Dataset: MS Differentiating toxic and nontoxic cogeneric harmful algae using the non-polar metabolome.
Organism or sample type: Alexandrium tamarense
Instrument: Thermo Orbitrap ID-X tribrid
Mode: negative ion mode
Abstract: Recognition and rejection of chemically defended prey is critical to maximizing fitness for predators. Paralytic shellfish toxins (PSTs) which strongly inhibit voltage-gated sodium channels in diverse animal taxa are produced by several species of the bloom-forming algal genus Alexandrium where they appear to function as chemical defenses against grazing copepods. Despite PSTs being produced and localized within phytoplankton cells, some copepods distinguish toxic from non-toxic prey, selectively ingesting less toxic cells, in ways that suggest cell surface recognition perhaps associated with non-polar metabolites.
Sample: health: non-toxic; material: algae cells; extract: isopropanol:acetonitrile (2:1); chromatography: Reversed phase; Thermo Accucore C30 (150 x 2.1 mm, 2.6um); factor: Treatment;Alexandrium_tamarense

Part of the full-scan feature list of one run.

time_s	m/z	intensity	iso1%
334	969.549	7.3e5	42
335	816.576	2.2e6	41
335	967.544	4.4e6	70
335	731.594	9.0e5	52
336	629.480	1.2e6	30
336	953.529	8.9e5	-
338	1020.676	1.3e6	61
339	952.687	4.3e7	61
339	1860.380	9.0e5	128
342	525.501	7.5e6	36
342	551.517	1.2e6	33
343	158.975	9.3e5	-
343	777.600	8.6e5	59
344	893.508	1.3e6	80
345	973.512	1.5e6	91
345	1097.518	5.6e6	-
345	1099.522	1.8e6	-
346	983.538	2.1e8	75
347	1922.081	1.7e7	146
349	1051.527	6.4e6	70
349	1098.520	4.6e6	-
349	1549.084	7.6e5	135
350	610.541	8.1e6	42
350	724.519	1.5e6	41
350	678.529	7.6e5	50
351	804.576	1.1e6	51
353	967.509	7.8e5	63
354	681.512	8.1e5	36
354	1018.530	4.6e6	70
354	158.975	4.3e6	4
354	838.307	1.8e6	41
356	883.524	8.9e5	66
356	1346.750	1.2e6	74
357	909.502	7.5e6	71
358	997.555	1.8e6	79
362	995.576	2.4e6	73
368	1180.117	2.0e6	82
369	612.557	6.7e7	40
369	680.544	1.3e7	43
369	602.528	2.9e6	37
369	629.547	8.4e5	40
369	726.535	1.1e7	44
370	1579.132	3.0e6	122
371	609.557	6.0e6	42
371	818.592	9.9e5	47
371	996.580	7.4e5	29
372	1011.570	9.9e7	77
372	1978.144	5.1e6	155
372	1079.559	4.5e6	78
372	1125.549	3.1e6	88
373	1396.766	9.6e5	79
375	881.508	2.6e6	66
375	935.519	8.7e5	62
377	928.689	2.7e6	66
379	987.490	1.9e7	69
379	1003.485	4.0e6	71
379	1101.468	1.6e6	76
379	1929.983	9.9e5	144
380	1055.478	2.9e6	78
383	1147.747	2.0e6	84
384	1079.559	2.3e6	74
385	1125.549	1.4e6	89
385	1978.143	2.1e6	146
386	1073.698	1.8e6	69
387	1011.570	5.6e7	79
387	725.499	7.8e5	37
387	158.975	9.5e5	-
388	1075.713	2.8e6	64
388	656.515	8.2e5	-
388	657.512	3.2e6	40
388	1047.715	2.4e6	67
388	1455.913	1.1e6	102
390	553.531	1.1e7	38
390	683.527	2.9e6	43
391	579.547	2.1e6	35
391	877.608	7.4e5	41
392	1016.741	5.8e6	64
392	917.631	8.5e5	71
393	1125.729	8.3e5	67
394	1097.730	9.5e6	72
394	1017.501	1.2e6	66
394	1336.766	1.1e6	70
397	997.699	1.3e6	64
397	1123.747	1.3e6	84
397	1071.715	8.5e5	71
397	158.975	1.9e6	-
397	866.339	1.3e6	44
397	1061.451	8.6e5	71
398	1011.571	1.6e6	67
398	983.540	1.1e6	66
398	1175.745	8.4e5	77
398	1025.587	7.1e5	72
398	897.539	2.5e6	76
398	1149.762	9.8e5	72
398	1372.763	8.2e5	66
399	1350.781	6.2e6	77
400	1125.762	1.7e6	73
400	1073.731	1.2e6	61
400	1256.809	9.6e5	74
400	1075.713	9.3e7	71
400	1143.701	1.2e6	66
401	1101.729	1.8e6	75
404	956.719	7.4e7	61
404	1868.444	2.3e6	120
404	1270.824	1.9e6	79
405	637.589	6.2e6	43
405	1024.708	1.3e6	63
405	1099.747	1.1e6	73
406	1075.746	6.8e6	71
406	901.549	1.7e6	61
410	1125.761	4.0e7	76
410	1151.778	1.8e6	76
410	1193.750	9.0e5	83
411	1025.730	8.0e6	65
411	685.543	2.2e6	32
411	1020.608	1.3e6	83
411	1051.746	2.6e6	73
411	581.562	2.3e6	47
412	1103.745	2.1e6	75
412	1177.794	1.2e6	87
412	1335.879	7.4e5	92
413	1127.777	1.6e6	87
414	1003.713	1.0e6	59
415	1077.762	1.4e6	75
416	853.693	7.8e5	61
416	894.370	1.1e6	50
416	158.975	1.1e6	-
417	1236.873	1.2e6	74
417	1073.836	7.8e5	70
418	884.720	1.1e6	56
421	1066.806	4.4e6	66
421	1537.901	1.3e6	102
422	1053.762	8.0e6	69
423	1079.777	6.1e6	73
423	654.604	1.1e6	41
424	1205.825	6.3e6	78
425	1080.822	3.2e6	70
427	1034.788	1.3e6	64
429	1094.838	1.5e6	69
434	1465.901	2.0e6	84
437	1624.151	1.0e6	106
441	1062.820	8.9e5	66
447	1547.998	4.9e6	103
449	1385.943	1.0e7	94
497	299.099	7.0e5	10
511	943.761	7.4e5	74
533	248.961	8.2e5	-
704	792.860	1.1e6	16
704	860.848	7.7e5	-
706	520.911	1.5e6	8
706	656.885	1.4e6	11
706	452.923	1.4e6	9
706	724.872	1.2e6	14
706	316.948	1.0e6	7
706	588.897	1.4e6	11
706	384.935	1.1e6	6
706	248.961	9.9e5	6
712	158.975	9.2e5	-
